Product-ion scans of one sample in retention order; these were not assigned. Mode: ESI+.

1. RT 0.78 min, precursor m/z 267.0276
strong (>30%): 98.975
medium (5-30%): 98.059 116.984 124.995 131.006 158.995 161.010 179.020 221.034 239.048

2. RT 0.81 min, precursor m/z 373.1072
strong (>30%): 192.047 194.069 201.052 202.059 282.078
medium (5-30%): 85.032 127.039 183.039 210.063 281.055

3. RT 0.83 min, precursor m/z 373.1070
strong (>30%): 192.049 201.051 202.059 282.082
medium (5-30%): 85.029 162.037 194.073 239.047 281.050 293.113

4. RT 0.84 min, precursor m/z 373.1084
strong (>30%): 192.048 201.052 202.061 282.083
medium (5-30%): 85.030 171.041 193.052 194.074 281.052 283.104

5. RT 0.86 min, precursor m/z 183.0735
strong (>30%): 69.033 85.029
medium (5-30%): 71.049 83.049 91.053 95.048 99.045 119.048 123.045 136.080

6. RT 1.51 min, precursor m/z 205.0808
strong (>30%): 118.063 144.081 146.060
medium (5-30%): 115.058 117.064 132.081 143.074 147.067 159.105 188.066

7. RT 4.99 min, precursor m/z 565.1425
strong (>30%): 397.093 409.092 427.102 445.107 457.108 481.118 499.125 511.121 529.138 547.139

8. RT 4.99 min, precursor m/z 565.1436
strong (>30%): 379.083 409.089 427.097 445.109 457.120 481.110 499.115 511.123 529.135 547.148

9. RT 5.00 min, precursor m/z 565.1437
strong (>30%): 379.084 409.091 427.097 445.108 457.115 481.111 499.122 511.122 529.134 547.145

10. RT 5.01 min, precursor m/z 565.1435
strong (>30%): 379.080 409.089 427.103 445.109 457.112 481.118 499.123 511.121 529.133 547.142

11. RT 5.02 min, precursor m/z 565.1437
strong (>30%): 379.083 409.090 427.099 445.113 481.117 499.121 511.124 529.139 547.143
medium (5-30%): 530.134

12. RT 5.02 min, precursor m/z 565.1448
strong (>30%): 379.079 409.090 427.103 457.113 481.114 511.122 529.134 547.140
medium (5-30%): 469.108 499.123

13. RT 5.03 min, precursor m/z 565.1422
strong (>30%): 379.083 397.095 409.091 427.103 445.119 457.114 499.120 511.122 529.133 547.147

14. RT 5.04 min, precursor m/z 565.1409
strong (>30%): 379.076 409.093 427.100 428.104 445.109 457.113 499.123 511.124 529.138 547.146

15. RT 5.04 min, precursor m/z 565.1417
strong (>30%): 409.091 427.103 457.111 481.112 511.124 529.132 547.137
medium (5-30%): 379.084 445.108 499.121

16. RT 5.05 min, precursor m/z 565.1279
strong (>30%): 379.078 409.091 427.102 499.121 511.122 529.136
medium (5-30%): 445.110 457.110 512.116 547.142

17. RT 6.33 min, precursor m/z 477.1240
strong (>30%): 163.039
medium (5-30%): 153.051 164.040 325.088
weak (<5%): 181.049 307.074

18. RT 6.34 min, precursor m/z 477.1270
strong (>30%): 163.039
medium (5-30%): 85.025 97.026 153.053 164.041 181.055 325.087

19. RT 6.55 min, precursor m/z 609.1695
strong (>30%): 301.070 463.123
medium (5-30%): 71.046 85.032 129.061 177.048 302.080 325.095 464.119

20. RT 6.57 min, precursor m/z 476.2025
strong (>30%): 73.028 85.029 97.028 115.040 133.049 165.090
medium (5-30%): 144.066 145.054 163.051 317.068

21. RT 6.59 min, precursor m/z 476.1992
strong (>30%): 73.029 85.029 97.028 115.037 133.049 165.090
medium (5-30%): 69.036 145.047 163.066 317.064

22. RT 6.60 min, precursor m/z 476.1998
strong (>30%): 73.030 85.028 97.028 115.040 133.049 145.050 165.092
medium (5-30%): 87.042 127.042 317.057

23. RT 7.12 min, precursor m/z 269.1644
strong (>30%): 83.048
medium (5-30%): 84.056 91.053 93.072 97.064 105.068 107.083 131.087 145.104 163.118

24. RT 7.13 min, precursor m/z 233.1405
strong (>30%): 83.049 93.070 149.095
medium (5-30%): 91.055 105.071 107.084 123.080 131.084 159.118 163.108

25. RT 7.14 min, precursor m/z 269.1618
strong (>30%): 83.049
medium (5-30%): 79.053 81.069 91.056 93.069 105.070 107.085 129.068 149.098 163.112

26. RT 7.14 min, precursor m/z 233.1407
strong (>30%): 83.048
medium (5-30%): 79.053 91.056 93.070 97.063 105.070 107.086 119.086 131.087 149.095

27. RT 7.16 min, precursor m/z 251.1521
strong (>30%): 83.049
medium (5-30%): 79.054 84.051 91.051 93.072 105.069 119.083 131.085 135.080 149.094

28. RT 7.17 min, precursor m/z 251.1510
strong (>30%): 83.049 149.096
medium (5-30%): 67.059 81.068 91.053 93.071 105.068 107.083 131.087 163.106

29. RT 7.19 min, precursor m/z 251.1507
strong (>30%): 83.049 149.097
medium (5-30%): 81.073 84.050 91.057 93.068 117.068 119.091 131.081 145.101

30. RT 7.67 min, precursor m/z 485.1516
strong (>30%): 85.028 177.055
medium (5-30%): 71.050 129.055 145.027 147.065 178.054 195.069 339.107 339.152

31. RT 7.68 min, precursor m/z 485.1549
strong (>30%): 85.028 177.054
medium (5-30%): 71.049 129.057 145.031 147.065 178.061 195.070 321.088 339.117

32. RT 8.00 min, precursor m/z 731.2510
strong (>30%): 207.066 427.104 731.246
medium (5-30%): 225.072 369.121 370.120 409.092 677.243 713.232 714.336

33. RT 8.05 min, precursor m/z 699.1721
strong (>30%): 331.079
medium (5-30%): 177.052 207.063 208.074 301.077 332.081 493.127

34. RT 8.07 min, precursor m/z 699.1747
strong (>30%): 331.081
medium (5-30%): 177.055 207.070 225.096 332.082 339.099 493.133

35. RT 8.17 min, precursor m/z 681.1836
strong (>30%): 207.066
medium (5-30%): 117.070 175.039 208.067 323.127 351.103 383.098 384.098 435.088 527.146

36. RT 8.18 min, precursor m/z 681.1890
strong (>30%): 207.063
medium (5-30%): 117.070 208.071 277.060 323.129 351.109 383.094 435.090 527.137
weak (<5%): 351.162

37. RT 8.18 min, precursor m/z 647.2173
strong (>30%): 117.070 207.062 323.128
medium (5-30%): 131.048 131.077 219.061 281.122 295.135 295.178 324.131

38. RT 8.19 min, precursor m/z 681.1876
strong (>30%): 207.065
medium (5-30%): 117.069 208.067 323.120 351.109 383.097 435.088 527.138
weak (<5%): 131.049

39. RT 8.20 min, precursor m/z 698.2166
strong (>30%): 207.067
medium (5-30%): 177.061 208.069 219.096 331.070 339.117 383.097 457.145
weak (<5%): 167.040 309.095

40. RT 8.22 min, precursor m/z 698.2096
strong (>30%): 207.064
medium (5-30%): 167.037 177.058 208.068 383.098 384.118 457.120
weak (<5%): 175.037 351.203

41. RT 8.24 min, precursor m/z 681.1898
strong (>30%): 207.065
medium (5-30%): 117.070 208.069 351.107 383.093 435.080 457.130 527.142 528.148

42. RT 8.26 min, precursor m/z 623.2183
strong (>30%): 207.065
medium (5-30%): 149.095 175.045 208.068 325.121 384.100 399.173
weak (<5%): 383.094

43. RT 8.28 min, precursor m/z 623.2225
strong (>30%): 207.066
medium (5-30%): 149.094 208.065 383.093
weak (<5%): 325.131 399.175 457.127

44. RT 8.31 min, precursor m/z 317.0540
strong (>30%): 302.044
medium (5-30%): 121.070 303.043 304.046

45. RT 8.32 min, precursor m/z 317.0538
strong (>30%): 302.040
medium (5-30%): 168.003 303.048

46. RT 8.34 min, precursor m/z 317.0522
strong (>30%): 302.039
medium (5-30%): 167.999 303.048

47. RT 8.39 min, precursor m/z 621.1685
strong (>30%): 177.056
medium (5-30%): 178.061 207.063 311.087 353.091 354.088

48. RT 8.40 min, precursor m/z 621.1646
strong (>30%): 177.055
medium (5-30%): 145.027 178.061 353.082

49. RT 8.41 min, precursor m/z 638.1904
strong (>30%): 177.054 301.074
medium (5-30%): 145.029 178.060 302.098 353.087 353.155 427.124
weak (<5%): 301.221

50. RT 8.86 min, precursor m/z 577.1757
strong (>30%): 301.068
medium (5-30%): 129.075 207.063 301.151 302.070 559.171

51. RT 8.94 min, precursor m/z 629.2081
strong (>30%): 301.068
medium (5-30%): 177.052 302.069 611.189 612.211
weak (<5%): 150.092 629.205

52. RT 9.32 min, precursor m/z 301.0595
strong (>30%): 91.054 119.086 286.047
medium (5-30%): 93.070 109.102 120.090 137.094 147.086 165.088 287.046

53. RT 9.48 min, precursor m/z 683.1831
strong (>30%): 207.064 315.085
medium (5-30%): 316.086 317.079 344.376 351.134 369.202
weak (<5%): 267.072 301.057 369.106

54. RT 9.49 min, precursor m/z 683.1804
strong (>30%): 207.067 315.084
medium (5-30%): 208.071 316.089 477.143
weak (<5%): 320.712 369.123 683.182

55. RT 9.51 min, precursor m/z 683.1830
strong (>30%): 315.086
medium (5-30%): 207.068 316.083

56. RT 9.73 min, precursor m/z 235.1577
strong (>30%): 83.049
medium (5-30%): 81.069 93.068 97.066 105.074 107.084 111.096 119.084 121.101 159.111

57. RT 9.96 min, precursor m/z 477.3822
strong (>30%): 203.180 221.187
medium (5-30%): 105.065 133.098 147.116 162.145 203.243 204.183 204.220 222.194

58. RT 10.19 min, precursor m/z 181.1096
strong (>30%): 79.053 91.054 93.070 95.086 105.069 107.085 119.084 121.065 121.100 135.116

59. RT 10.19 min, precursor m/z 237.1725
strong (>30%): 111.079 189.129 204.151 219.173
medium (5-30%): 97.065 105.071 109.102 147.119 163.112 205.154

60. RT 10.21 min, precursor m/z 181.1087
strong (>30%): 79.054 81.069 91.055 93.070 95.085 107.085 121.103 135.116 163.110
medium (5-30%): 77.039

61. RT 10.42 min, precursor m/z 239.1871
strong (>30%): 81.070 95.085 105.070 107.086 109.101
medium (5-30%): 93.069 119.084 121.099 133.100 147.116

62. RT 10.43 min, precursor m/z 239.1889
strong (>30%): 81.070 93.070 95.086 105.069 107.086 109.101 119.084 147.117
medium (5-30%): 67.053 121.102

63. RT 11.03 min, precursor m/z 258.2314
strong (>30%): 109.101 123.116 135.116 149.132 205.193
medium (5-30%): 81.068 95.087 124.117 150.135 206.194

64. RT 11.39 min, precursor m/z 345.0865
strong (>30%): 312.060 329.070 330.073
medium (5-30%): 269.047 284.060 287.062 311.053 313.060 315.054 331.075

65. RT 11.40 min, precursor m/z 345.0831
strong (>30%): 287.054 312.062 329.067 330.069
medium (5-30%): 269.040 284.059 295.051 311.061 313.063 315.052

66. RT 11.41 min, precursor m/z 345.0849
strong (>30%): 287.054 295.061 311.053 312.063 329.063 330.068
medium (5-30%): 269.044 284.066 313.068 315.044

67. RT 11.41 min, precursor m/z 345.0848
strong (>30%): 287.055 311.055 312.061 329.067 330.071
medium (5-30%): 269.047 284.069 295.060 313.061 315.047

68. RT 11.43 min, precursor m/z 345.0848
strong (>30%): 311.054 312.062 329.065 330.071
medium (5-30%): 269.043 284.067 287.057 295.061 313.065 315.055

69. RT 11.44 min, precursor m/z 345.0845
strong (>30%): 312.062 329.064 330.071
medium (5-30%): 284.068 287.054 295.059 311.054 313.067 315.048 331.076

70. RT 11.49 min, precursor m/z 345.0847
strong (>30%): 311.053 312.062 329.064 330.072
medium (5-30%): 284.069 287.055 295.059 313.067 315.048 331.077

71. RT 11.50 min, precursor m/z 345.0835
strong (>30%): 287.056 312.062 329.066 330.071
medium (5-30%): 269.041 284.069 295.061 311.056 313.064 315.052

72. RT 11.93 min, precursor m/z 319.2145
strong (>30%): 159.081 161.096 171.077 173.096 175.111 185.097 213.129
medium (5-30%): 174.097 199.109 227.144

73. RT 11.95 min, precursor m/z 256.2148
strong (>30%): 81.070 93.070 95.084 105.069 107.085 109.102 121.101 147.116 163.150 203.178

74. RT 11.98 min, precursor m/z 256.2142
strong (>30%): 95.087 105.069 107.085 109.100 121.101 133.103 147.116 161.131 163.146 203.180

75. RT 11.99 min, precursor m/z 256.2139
strong (>30%): 81.070 95.086 105.068 107.085 109.101 119.083 121.102 147.116 163.148 203.179

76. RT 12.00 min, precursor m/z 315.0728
strong (>30%): 300.064
medium (5-30%): 168.006 301.065
weak (<5%): 302.063 302.130 306.231

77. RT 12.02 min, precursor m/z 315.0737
strong (>30%): 300.063
medium (5-30%): 301.066
weak (<5%): 168.003

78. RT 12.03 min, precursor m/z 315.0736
strong (>30%): 300.062
medium (5-30%): 168.005 301.065

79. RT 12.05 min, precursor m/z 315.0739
strong (>30%): 300.062
medium (5-30%): 301.065
weak (<5%): 168.005

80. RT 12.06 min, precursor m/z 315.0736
strong (>30%): 300.062
medium (5-30%): 301.065

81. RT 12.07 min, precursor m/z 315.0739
strong (>30%): 300.062
medium (5-30%): 301.065

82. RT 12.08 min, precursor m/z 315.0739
strong (>30%): 300.062
medium (5-30%): 301.066
weak (<5%): 168.005

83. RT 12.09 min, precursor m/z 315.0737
strong (>30%): 300.062
medium (5-30%): 301.065

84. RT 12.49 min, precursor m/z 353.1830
strong (>30%): 83.049
medium (5-30%): 84.054 105.066 119.086 131.086 149.099 159.081 173.095 215.139 233.150

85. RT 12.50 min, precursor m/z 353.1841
strong (>30%): 83.048
medium (5-30%): 84.052 149.094 159.079 215.139
weak (<5%): 173.094

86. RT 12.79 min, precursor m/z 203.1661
strong (>30%): 67.054 81.069 91.054 93.071 95.085 105.071 107.085 109.101 119.084 147.114

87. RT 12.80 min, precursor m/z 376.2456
strong (>30%): 275.181 292.205 293.183 302.185
medium (5-30%): 167.110 208.153 209.127 210.113 303.241 358.235

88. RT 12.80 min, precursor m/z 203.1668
strong (>30%): 67.052 81.068 91.055 93.069 95.085 105.070 107.085 109.101 119.085 147.118

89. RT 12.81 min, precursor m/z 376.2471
strong (>30%): 209.131 292.198 293.186 302.184
medium (5-30%): 210.124 219.118 294.183 302.257 303.185 358.253

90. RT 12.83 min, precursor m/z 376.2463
strong (>30%): 209.124 292.201 293.190 302.186
medium (5-30%): 125.067 218.128 275.176 294.189 303.185 358.245

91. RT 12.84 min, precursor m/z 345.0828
strong (>30%): 281.041 287.056 312.065 313.066 315.045 329.062 330.072 331.077
medium (5-30%): 284.074 316.049

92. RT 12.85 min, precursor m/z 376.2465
strong (>30%): 209.131 292.203 293.188 302.185
medium (5-30%): 218.132 275.175 294.210 303.191 358.247 359.245

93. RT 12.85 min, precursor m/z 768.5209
strong (>30%): 376.259 377.264 393.285
medium (5-30%): 394.288
weak (<5%): 395.285

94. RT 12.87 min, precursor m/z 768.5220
strong (>30%): 376.258 393.283
medium (5-30%): 377.260 394.284

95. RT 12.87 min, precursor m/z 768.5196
strong (>30%): 376.259 393.285
medium (5-30%): 377.260 394.286

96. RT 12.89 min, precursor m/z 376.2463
strong (>30%): 209.125 292.200 293.185 302.184
medium (5-30%): 274.198 275.178 294.189 303.194 358.264 359.240

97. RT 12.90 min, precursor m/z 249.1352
strong (>30%): 83.049 95.012
medium (5-30%): 81.069 84.049 91.053 93.067 119.086 121.098 147.079 149.095

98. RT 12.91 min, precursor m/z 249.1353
strong (>30%): 83.048 95.013
medium (5-30%): 119.084 121.100 147.080
weak (<5%): 81.070 91.053 96.017 105.068 129.072

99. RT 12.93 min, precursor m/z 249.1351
strong (>30%): 83.048 95.012
medium (5-30%): 96.015 119.084 121.100 147.080
weak (<5%): 129.068

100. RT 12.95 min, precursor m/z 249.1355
strong (>30%): 83.049 95.013
medium (5-30%): 119.085 121.101 147.080
weak (<5%): 96.016 129.069

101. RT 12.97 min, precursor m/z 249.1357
strong (>30%): 83.049 95.012
medium (5-30%): 96.016 119.085 121.101 147.080
weak (<5%): 129.069

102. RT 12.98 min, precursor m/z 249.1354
strong (>30%): 83.049 95.012
medium (5-30%): 119.085 121.101 147.080
weak (<5%): 96.016 129.069

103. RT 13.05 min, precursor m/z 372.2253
strong (>30%): 85.065 133.100 217.162
medium (5-30%): 93.071 105.067 123.114 131.079 135.077 151.110 159.112

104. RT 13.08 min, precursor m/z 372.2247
strong (>30%): 85.064 93.069 133.100
medium (5-30%): 81.070 105.070 119.087 123.116 151.111 177.128 217.158

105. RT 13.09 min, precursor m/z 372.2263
strong (>30%): 85.064 93.070 133.101 151.111 217.158
medium (5-30%): 81.069 91.054 105.068 123.117 177.126

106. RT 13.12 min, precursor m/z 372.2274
strong (>30%): 85.064 93.068
medium (5-30%): 95.048 105.070 133.100 135.117 151.114 159.116 177.126 217.155

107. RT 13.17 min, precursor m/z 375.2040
strong (>30%): 95.051 110.107 201.124 227.098 228.109 292.198 293.180 297.185 298.185 302.186

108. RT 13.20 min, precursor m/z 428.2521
strong (>30%): 95.048 113.095 175.146 191.144 201.127 219.137 237.146 297.172 315.191 375.209

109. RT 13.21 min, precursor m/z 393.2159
strong (>30%): 95.047 297.171 376.256
medium (5-30%): 133.103 175.148 191.142 201.125 219.135 315.193 377.258

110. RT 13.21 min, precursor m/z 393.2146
strong (>30%): 191.143 219.137 297.169 376.258 377.258
medium (5-30%): 95.050 119.083 133.102 175.148 201.127

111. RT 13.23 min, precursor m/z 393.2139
strong (>30%): 95.048 191.140 201.127 219.137 297.171 376.257
medium (5-30%): 119.088 175.146 220.144 377.258

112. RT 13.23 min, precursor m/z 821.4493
strong (>30%): 297.174 375.216 393.226
medium (5-30%): 113.099 201.127 309.169 315.192 333.205 357.211 376.221

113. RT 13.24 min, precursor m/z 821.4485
strong (>30%): 297.173 375.216 393.222
medium (5-30%): 113.096 309.169 315.186 333.204 357.198 376.220 394.227

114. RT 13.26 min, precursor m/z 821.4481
strong (>30%): 297.171 375.214 393.226
medium (5-30%): 113.098 309.166 315.193 333.204 357.203 376.218 394.229

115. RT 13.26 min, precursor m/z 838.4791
strong (>30%): 375.216 393.225 411.235 428.266
medium (5-30%): 297.176 309.167 333.206 376.215 394.228 412.237

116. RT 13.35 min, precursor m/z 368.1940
strong (>30%): 83.049
medium (5-30%): 91.053 93.076 123.082 170.111 175.077 207.088 213.127 231.135

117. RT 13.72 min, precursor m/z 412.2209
strong (>30%): 83.049 149.097 215.142
medium (5-30%): 84.050 119.085 159.080 173.092 173.118 216.146 233.151

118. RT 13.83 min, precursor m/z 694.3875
strong (>30%): 261.216 353.267
medium (5-30%): 91.040 135.119 137.137 163.061 163.147 243.211 354.268 354.324

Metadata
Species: Eremophila conferta
Mass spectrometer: micrOTOF-Q II
Phylogenetic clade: h10
Setting: eremean
Material: leaf extract
Study: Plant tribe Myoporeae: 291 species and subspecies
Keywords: Eremophila, Scrophulariaceae, Myoporeae, diterpenoid, serrulatane, viscidane
Accession: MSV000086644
